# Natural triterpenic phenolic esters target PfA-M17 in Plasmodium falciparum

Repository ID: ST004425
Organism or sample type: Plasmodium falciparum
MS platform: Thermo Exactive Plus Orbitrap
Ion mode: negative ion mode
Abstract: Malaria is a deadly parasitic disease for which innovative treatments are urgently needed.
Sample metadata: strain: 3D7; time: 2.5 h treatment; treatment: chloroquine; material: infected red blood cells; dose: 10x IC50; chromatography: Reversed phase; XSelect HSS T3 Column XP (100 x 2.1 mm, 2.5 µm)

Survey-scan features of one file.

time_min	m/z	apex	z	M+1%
20.72	510.389	5.1e5	-	-
20.72	566.451	5.0e5	-	-
20.72	370.342	4.4e5	-	-
20.72	479.347	4.2e5	-	-
20.73	341.279	3.7e6	1	19
20.73	336.253	2.1e6	1	21
20.73	377.256	1.8e6	1	15
20.73	569.498	9.8e5	1	34
20.73	373.305	7.6e5	-	-
20.73	698.613	7.4e5	1	37
20.73	412.287	7.1e5	-	-
20.73	512.404	4.5e5	-	-
20.73	284.235	3.9e5	-	-
20.74	517.368	3.0e6	1	34
20.74	450.345	2.0e6	-	-
20.74	474.389	1.3e6	1	38
20.74	380.279	1.2e6	1	24
20.74	379.295	9.3e5	1	28
20.74	498.425	8.1e5	1	32
20.74	515.372	6.9e5	-	-
20.74	452.342	6.0e5	-	-
20.74	321.230	5.1e5	-	-
20.74	459.305	4.3e5	-	-
20.74	306.206	3.8e5	-	-
20.75	334.237	3.3e6	1	23
20.75	741.612	1.6e6	1	51
20.75	419.290	1.6e6	1	26
20.75	373.261	1.5e6	1	20
20.75	413.373	1.4e6	1	25
20.75	451.353	1.4e6	1	29
20.75	493.362	8.1e5	1	30
20.75	516.372	7.9e5	-	-
20.75	285.253	6.5e5	-	-
20.75	414.368	6.3e5	-	-
20.75	320.258	5.3e5	-	-
20.75	705.550	5.1e5	-	-
20.76	457.282	8.6e5	1	28
20.76	397.225	6.4e5	-	-
20.76	448.304	4.9e5	-	-
20.76	356.234	4.8e5	-	-
20.76	652.535	4.3e5	-	-
20.76	375.277	4.1e5	-	-
20.77	387.285	2.1e6	1	19
20.77	414.284	1.1e6	1	30
20.77	335.209	5.0e5	-	-
20.78	481.326	3.0e6	1	25
20.78	392.243	1.4e6	1	21
20.78	327.264	1.0e6	-	-
20.78	363.240	9.3e5	1	22
20.78	554.524	4.3e5	-	-
20.79	385.342	1.3e6	1	28
20.80	374.304	9.0e5	1	25
20.80	824.648	6.3e5	1	54
20.81	404.267	2.2e6	1	19
20.81	445.305	1.6e6	1	28
20.81	456.343	7.5e5	-	-
20.81	306.242	5.9e5	-	-
20.81	723.561	5.7e5	1	37
20.81	595.441	4.0e5	-	-
20.82	451.316	1.7e6	1	28
20.82	377.279	1.5e6	1	24
20.82	332.222	8.7e5	-	-
20.82	438.332	6.0e5	-	-
20.82	740.588	3.9e5	-	-
20.83	266.211	1.1e6	1	19
20.84	422.337	8.1e5	1	24
20.84	424.342	7.7e5	-	-
20.84	250.144	7.7e5	-	-
20.84	391.295	4.8e5	-	-
20.84	281.247	3.8e6	1	21
20.84	453.332	3.5e6	1	27
20.84	742.536	2.6e6	1	44
20.84	433.306	2.0e6	1	20
20.84	447.306	1.6e6	-	-
20.84	482.358	1.0e6	1	29
20.84	323.269	7.2e5	-	-
20.84	458.314	6.6e5	-	-
20.84	359.246	4.0e5	-	-
20.84	346.249	3.8e5	-	-
20.85	407.326	3.5e6	1	26
20.85	342.263	3.0e6	1	21
20.85	443.303	3.0e6	1	29
20.85	429.331	2.8e6	1	25
20.85	355.295	2.4e6	1	22
20.85	526.456	2.1e6	1	33
20.85	391.272	1.3e6	1	18
20.85	431.310	8.6e5	-	-
20.85	263.212	6.8e5	-	-
20.85	405.287	6.2e5	-	-
20.85	634.477	4.6e5	-	-
20.85	497.357	3.9e5	-	-
20.86	373.269	1.1e6	1	18
20.86	421.378	8.9e5	1	27
20.86	445.290	5.0e5	-	-
20.86	410.362	4.0e5	-	-
20.86	349.225	3.9e5	-	-
20.87	430.279	4.1e6	1	24
20.87	443.383	2.4e6	1	27
20.87	431.302	8.2e5	-	-
20.87	362.269	5.2e5	-	-
